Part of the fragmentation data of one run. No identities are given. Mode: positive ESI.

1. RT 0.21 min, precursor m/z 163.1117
m/z	I
56.965	570
57.071	467
68.943	808
84.960	10000
89.060	616
95.049	549
102.970	1541
113.964	803
118.967	619
133.028	2251
135.044	1728
155.975	544
163.112	472

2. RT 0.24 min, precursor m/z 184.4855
m/z	I
72.938	779
113.964	2612
114.956	2445
114.966	1556
115.964	1956
116.972	4761
117.980	10000
131.974	2216
132.967	2964
132.976	1295
133.974	1495
139.988	994
155.975	807
160.972	1404
161.946	709
161.969	3787
179.955	1205
179.980	752

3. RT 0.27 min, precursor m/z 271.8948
m/z	I
61.011	2466
62.019	5493
63.027	1605
64.015	1163
88.953	2205
103.922	2405
116.930	1638
131.953	1737
133.932	1266
134.940	1111
149.964	6309
151.943	1230
163.959	1017
193.953	8965
209.965	1486
211.963	10000
227.976	989
229.972	1598

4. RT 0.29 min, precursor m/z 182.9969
m/z	I
61.011	542
62.019	4158
79.022	9648
102.999	624
113.988	3794
115.981	3079
122.994	9307
123.991	539
132.924	1045
136.978	875
143.990	10000
144.988	745
145.983	2700
148.956	3027
149.954	517
150.935	764
152.995	794
166.966	5806

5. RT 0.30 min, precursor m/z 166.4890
m/z	I
61.011	2185
62.019	2739
62.991	5693
78.014	10000
79.022	6997
81.017	822
88.076	1140
122.994	1539
123.991	2522
124.990	2389
132.961	1755
143.990	2428
144.988	1165
145.986	911
148.956	2749
150.951	2009
150.971	1827
152.966	707

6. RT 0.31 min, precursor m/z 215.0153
m/z	I
107.000	1401
116.005	10000
125.010	1713
137.002	2466
146.007	7070

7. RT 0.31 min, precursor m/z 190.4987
m/z	I
61.011	1967
62.019	1511
79.022	10000
162.952	463
179.954	4053
180.953	508

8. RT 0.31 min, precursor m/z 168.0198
m/z	I
61.011	2166
62.019	936
62.991	6182
64.986	456
78.014	10000
79.022	3684
80.010	699
108.016	2627
114.986	665
123.991	2081
124.989	436
134.920	487
134.956	3613
138.018	1949
144.988	2881
145.986	938
150.951	4597
152.967	2507

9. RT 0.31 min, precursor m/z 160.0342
m/z	I
65.994	450
79.022	7754
80.021	2114
80.025	6460
81.017	10000
82.021	6562

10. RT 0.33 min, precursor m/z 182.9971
m/z	I
61.011	440
62.019	3579
79.022	8564
102.999	578
104.983	460
113.988	2964
115.981	2524
122.994	8936
123.991	659
132.924	1000
136.978	491
143.990	10000
144.988	525
145.983	2537
148.956	2502
150.935	539
152.995	1054
166.966	5161

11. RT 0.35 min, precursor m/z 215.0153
m/z	I
107.000	1317
116.005	10000
125.011	1683
137.002	2040
146.007	6895

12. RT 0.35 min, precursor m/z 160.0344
m/z	I
65.994	411
79.022	7646
80.021	2321
80.025	6660
81.017	10000
82.021	6885

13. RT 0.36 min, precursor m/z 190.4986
m/z	I
61.011	2008
62.019	1586
79.022	10000
162.951	653
179.954	3901
180.955	457

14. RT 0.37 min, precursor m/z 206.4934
m/z	I
61.011	1157
62.991	3044
78.014	10000
79.022	2847
123.991	911
134.956	1285
144.988	6582
150.951	2058
152.967	1065
153.993	716
168.962	1327
178.946	3391
196.956	4858

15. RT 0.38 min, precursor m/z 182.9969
m/z	I
62.019	4045
79.022	8594
98.984	1169
102.999	657
104.983	593
113.988	3086
115.981	2991
122.994	9907
127.015	535
132.924	919
136.978	555
143.990	10000
145.983	2803
148.956	2798
150.935	592
152.995	1273
166.966	5410
167.964	534

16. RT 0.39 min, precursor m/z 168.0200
m/z	I
61.011	2133
62.019	856
62.991	5850
64.986	405
78.014	10000
79.022	3721
80.010	736
108.016	2286
114.986	603
123.991	2002
134.920	477
134.956	3159
138.018	1956
144.988	2771
145.986	888
150.951	4438
152.967	2686

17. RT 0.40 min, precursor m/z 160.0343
m/z	I
79.022	7598
80.021	2203
80.025	6519
81.017	10000
82.021	6519

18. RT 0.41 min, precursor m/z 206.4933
m/z	I
61.011	987
62.019	509
62.991	3147
78.014	10000
79.022	2352
123.991	831
128.107	480
134.956	1527
144.988	6362
150.951	1971
152.967	1255
153.993	685
168.962	1300
178.946	3101
196.956	5103

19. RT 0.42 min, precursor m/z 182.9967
m/z	I
62.019	3645
79.022	7959
98.984	1372
102.999	617
105.037	544
113.988	3083
115.981	2920
122.994	8267
127.015	571
132.924	961
136.978	863
143.990	10000
145.983	2141
148.956	2649
149.954	579
150.935	566
152.996	791
166.966	4653

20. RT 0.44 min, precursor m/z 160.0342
m/z	I
65.994	435
79.022	7695
80.021	2297
80.025	6729
81.017	10000
82.021	6860

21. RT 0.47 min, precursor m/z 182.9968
m/z	I
61.011	801
62.019	3745
79.022	8589
98.984	1455
102.999	776
104.983	516
113.988	3059
115.981	2576
122.994	8389
127.015	447
132.924	904
136.978	652
143.990	10000
145.983	2216
148.956	3235
150.935	524
152.996	1252
166.966	5249

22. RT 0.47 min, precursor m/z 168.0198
m/z	I
61.011	1892
62.019	1005
62.991	5791
64.986	412
78.014	10000
79.022	3599
80.010	789
108.016	1865
114.986	630
123.991	1874
134.920	416
134.956	3276
138.018	1571
144.988	2443
145.986	789
150.951	4128
152.967	2700

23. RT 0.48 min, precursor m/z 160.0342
m/z	I
65.994	413
79.022	7681
80.021	2173
80.025	6450
81.017	10000
82.021	6484

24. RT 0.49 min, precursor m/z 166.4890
m/z	I
61.011	1997
62.019	2103
62.991	5664
78.014	10000
79.022	5767
81.017	696
88.076	755
122.994	1703
123.991	1799
124.989	1721
132.961	1914
143.990	2245
144.988	956
145.986	843
148.956	3408
150.951	2052
150.971	1793
152.966	706

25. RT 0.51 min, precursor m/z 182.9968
m/z	I
61.011	457
62.019	3235
79.022	8442
98.984	729
102.999	878
113.988	3062
115.981	3145
122.994	8110
132.924	853
135.001	504
136.979	634
143.990	10000
145.983	2539
148.956	3091
149.955	572
150.935	740
152.996	1260
166.966	5444

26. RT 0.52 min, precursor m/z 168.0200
m/z	I
61.011	2117
62.019	797
62.991	5654
78.014	10000
79.022	3481
80.010	780
108.016	1604
114.986	719
123.991	1730
134.920	434
134.956	3105
138.018	1635
144.988	2568
145.986	781
150.951	4097
152.967	2502

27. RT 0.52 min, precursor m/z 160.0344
m/z	I
79.022	7803
80.021	2186
80.025	6650
81.017	10000
82.021	6787

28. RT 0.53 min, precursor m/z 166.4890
m/z	I
61.011	2051
62.019	2094
62.991	5259
78.014	10000
79.022	5532
88.076	641
114.986	650
122.994	1008
123.991	1710
124.989	1580
132.961	1595
143.990	1907
144.988	1326
145.985	800
148.956	2617
150.951	1843
150.971	1705
152.966	841

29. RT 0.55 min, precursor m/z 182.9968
m/z	I
62.019	4402
79.022	9766
98.984	899
102.999	1086
104.983	628
105.037	5127
113.988	2642
115.981	2939
122.994	10000
132.924	970
136.978	690
143.990	9805
145.983	2781
148.956	2598
149.954	864
152.996	696
166.966	6172
168.960	449

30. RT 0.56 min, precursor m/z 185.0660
m/z	I
62.019	3691
62.991	1792
65.006	6899
78.014	6411
79.022	8892
81.017	1082
107.052	10000
114.986	1184
123.991	3806
124.991	5913
133.997	1014
144.988	2070
145.986	5371
150.951	1749
153.959	3008
154.993	4622
168.962	3416
170.960	1281

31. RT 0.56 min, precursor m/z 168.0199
m/z	I
61.011	2031
62.019	834
62.991	5615
64.986	447
78.014	10000
79.022	3782
80.010	806
108.016	1808
114.986	732
123.991	1938
134.956	3154
138.018	1416
144.988	2230
145.985	688
150.951	4299
152.967	2484

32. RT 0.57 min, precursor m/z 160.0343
m/z	I
65.994	444
79.022	7261
80.021	2090
80.025	6250
81.017	10000
82.021	6533

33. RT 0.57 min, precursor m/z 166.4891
m/z	I
61.011	1891
62.019	2159
62.991	5264
78.014	10000
79.022	5718
88.076	834
122.994	1423
123.991	1703
124.989	1436
132.961	1595
134.956	642
143.990	1766
144.988	1619
145.986	780
148.956	2886
150.951	1941
150.971	1558
152.967	883

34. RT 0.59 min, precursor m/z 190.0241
m/z	I
56.965	508
61.011	1832
62.019	1694
79.022	10000
107.000	735
108.997	806
116.005	6250
118.002	404
121.016	778
125.011	824
130.021	7422
139.026	2261
151.017	623
160.022	3931
162.951	517
179.954	3740
180.965	800

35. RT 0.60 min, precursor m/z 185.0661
m/z	I
62.019	803
62.991	522
65.006	2871
78.014	1399
79.022	2620
107.053	10000
123.991	785
124.991	1357
144.988	435
145.986	1320
150.951	433
153.959	643
154.993	1147
168.962	763

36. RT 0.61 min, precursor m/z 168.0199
m/z	I
61.011	2175
62.019	873
62.991	5830
64.986	412
78.014	10000
79.022	3848
80.010	748
108.016	1702
114.986	677
123.991	1696
134.956	2920
138.018	1593
144.988	2659
145.986	988
150.951	4224
152.967	2559

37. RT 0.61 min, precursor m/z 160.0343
m/z	I
65.994	458
79.022	7583
80.021	2175
80.025	6777
81.017	10000
82.021	6650

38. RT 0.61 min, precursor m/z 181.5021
m/z	I
61.011	660
62.019	403
62.991	967
63.998	3030
78.014	1329
79.022	1526
89.042	566
101.003	10000
102.007	534
102.999	9136
108.016	421
134.956	993
150.951	1628
152.966	1335
159.003	455
162.987	409
168.962	879
178.946	1544

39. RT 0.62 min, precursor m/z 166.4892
m/z	I
61.011	2292
62.019	2500
62.991	5322
78.014	10000
79.022	6343
114.986	870
115.984	674
122.994	1538
123.991	2385
124.989	1654
132.961	1769
134.956	768
143.990	2395
144.988	1448
145.986	1086
148.956	2954
150.951	1759
150.971	2019

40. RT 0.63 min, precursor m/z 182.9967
m/z	I
61.011	558
62.019	3745
79.022	7959
98.985	692
102.999	875
105.037	3525
113.989	3584
115.981	2379
122.994	10000
124.987	468
132.924	688
143.990	9043
144.988	764
145.983	2045
148.956	2025
150.935	745
152.995	1220
166.966	4814

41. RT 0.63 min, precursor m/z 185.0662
m/z	I
62.019	1339
62.991	895
65.006	2515
78.014	2634
79.022	3872
81.017	436
107.053	10000
123.991	1409
124.991	2405
133.997	476
144.988	867
145.986	2107
150.951	667
153.959	1288
154.993	2239
168.962	1449
170.961	520

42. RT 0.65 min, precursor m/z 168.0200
m/z	I
61.011	1984
62.019	797
62.991	5571
64.986	437
78.014	10000
79.022	3586
80.010	742
108.017	1740
114.986	714
123.991	1716
134.920	435
134.956	3030
138.018	1332
144.988	2479
145.986	811
150.951	4180
152.967	2571

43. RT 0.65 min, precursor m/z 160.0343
m/z	I
65.994	417
79.022	7734
80.021	2285
80.025	6577
81.017	10000
82.021	6787

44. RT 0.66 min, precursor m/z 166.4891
m/z	I
61.011	2023
62.019	1862
62.991	5576
78.014	10000
79.022	5425
114.986	612
122.994	1093
123.991	2041
124.989	1270
132.961	1523
134.956	878
143.990	2065
144.988	1437
145.986	700
148.956	2260
150.951	2009
150.971	1774
152.967	943

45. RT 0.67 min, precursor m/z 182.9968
m/z	I
62.019	3459
79.022	7412
102.999	784
104.983	485
105.037	1147
113.988	3062
115.981	3330
122.994	7241
132.924	693
135.001	744
136.978	620
143.990	10000
145.983	2219
148.956	2881
149.954	727
150.935	640
152.995	776
166.966	4526

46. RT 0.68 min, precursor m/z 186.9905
m/z	I
61.011	2250
62.019	1290
62.991	3813
65.006	1108
78.014	10000
79.017	1088
79.022	6328
80.010	1722
107.052	3169
109.048	2180
125.989	2266
126.987	3982
155.954	2286
155.992	1394
156.989	4724
157.952	1582
172.958	1238
174.955	1072

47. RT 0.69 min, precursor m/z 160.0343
m/z	I
79.022	7344
80.021	2000
80.025	6543
81.017	10000
82.021	6260

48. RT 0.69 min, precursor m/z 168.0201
m/z	I
61.011	2097
62.019	809
62.991	5688
64.986	414
78.014	10000
79.022	3550
80.010	751
108.016	1775
114.986	701
123.991	1843
134.920	414
134.956	3174
138.018	1388
144.988	2458
145.985	826
150.951	4333
152.967	2639

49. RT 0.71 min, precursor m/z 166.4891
m/z	I
61.011	1907
62.019	2394
62.991	5605
78.014	10000
79.022	6475
114.986	742
115.984	843
122.994	1177
123.992	1908
124.990	1998
132.961	1921
143.990	2512
144.988	1234
145.986	1053
148.956	2710
150.951	1982
150.971	1654
152.966	815

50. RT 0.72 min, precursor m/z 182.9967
m/z	I
62.019	3203
79.022	8413
98.984	529
102.999	712
104.983	684
105.037	1514
113.988	2878
115.981	3091
122.994	8091
132.924	712
135.001	718
143.990	10000
145.983	3254
148.956	2089
150.935	803
152.995	1180
166.966	4902

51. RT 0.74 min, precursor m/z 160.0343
m/z	I
65.994	461
79.022	7563
80.021	2065
80.025	6372
81.017	10000
82.021	6597

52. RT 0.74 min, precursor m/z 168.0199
m/z	I
61.011	2101
62.019	887
62.990	5898
64.986	470
78.014	10000
79.022	3635
80.010	803
108.016	1760
114.986	625
123.991	1759
134.919	425
134.956	2900
138.018	1429
144.988	2316
145.985	741
150.951	4370
152.966	2673

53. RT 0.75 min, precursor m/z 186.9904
m/z	I
61.011	1759
62.990	4841
78.014	10000
79.018	1008
79.022	4988
80.010	1501
80.025	1211
107.053	1554
125.989	2532
126.988	2303
135.993	1140
147.984	1146
154.946	927
155.955	2629
155.991	1062
156.990	4697
157.952	1713
158.953	982

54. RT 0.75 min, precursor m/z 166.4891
m/z	I
61.011	2041
62.019	2134
62.991	5322
78.014	10000
79.022	6733
81.017	792
88.076	693
114.986	649
122.994	1653
123.992	2264
124.990	2079
132.961	1696
143.990	2444
144.988	831
145.986	1118
148.956	2810
150.951	1702
150.971	1846

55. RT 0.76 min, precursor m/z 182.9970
m/z	I
62.019	3293
79.022	9336
104.983	475
113.989	3142
115.981	3208
122.994	9019
132.924	643
136.977	529
143.990	10000
144.988	446
145.983	2330
148.956	2588
150.935	516
152.995	813
166.966	4890

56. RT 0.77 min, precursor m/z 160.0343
m/z	I
65.994	455
79.022	7598
80.021	2307
80.025	6694
81.017	10000
82.021	6787

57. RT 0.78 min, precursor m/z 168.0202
m/z	I
61.011	2091
62.019	904
62.991	5820
64.986	504
78.014	10000
79.022	3750
80.010	688
108.017	1891
114.986	578
123.991	1592
134.956	2837
138.018	1449
144.988	2566
145.986	800
150.951	4138
152.967	2886

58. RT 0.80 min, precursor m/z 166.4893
m/z	I
61.011	2205
62.019	2068
62.991	5742
78.014	10000
79.022	5850
114.986	768
122.994	992
123.991	2013
124.990	2034
132.961	1384
134.956	1449
143.990	1775
144.988	1395
145.985	1062
148.956	2018
150.951	2664
150.971	1129
152.967	1683

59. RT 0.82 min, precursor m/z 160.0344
m/z	I
79.022	7539
80.021	2260
80.025	6558
81.017	10000
82.021	6855

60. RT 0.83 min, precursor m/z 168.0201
m/z	I
61.011	2031
62.019	804
62.991	5684
78.014	10000
79.022	3625
80.010	791
108.016	1876
114.986	611
123.991	1782
134.956	2800
138.018	1564
144.988	2776
145.986	715
150.951	3950
152.967	2834

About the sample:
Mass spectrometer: LTQ Orbitrap
Preparation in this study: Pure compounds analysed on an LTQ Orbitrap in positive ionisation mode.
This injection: method: LTQ Orbitrap, positive mode; run type: standard; material: pure plant-derived natural compound
Data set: MSMS-Chooser-[PF021361-STds]
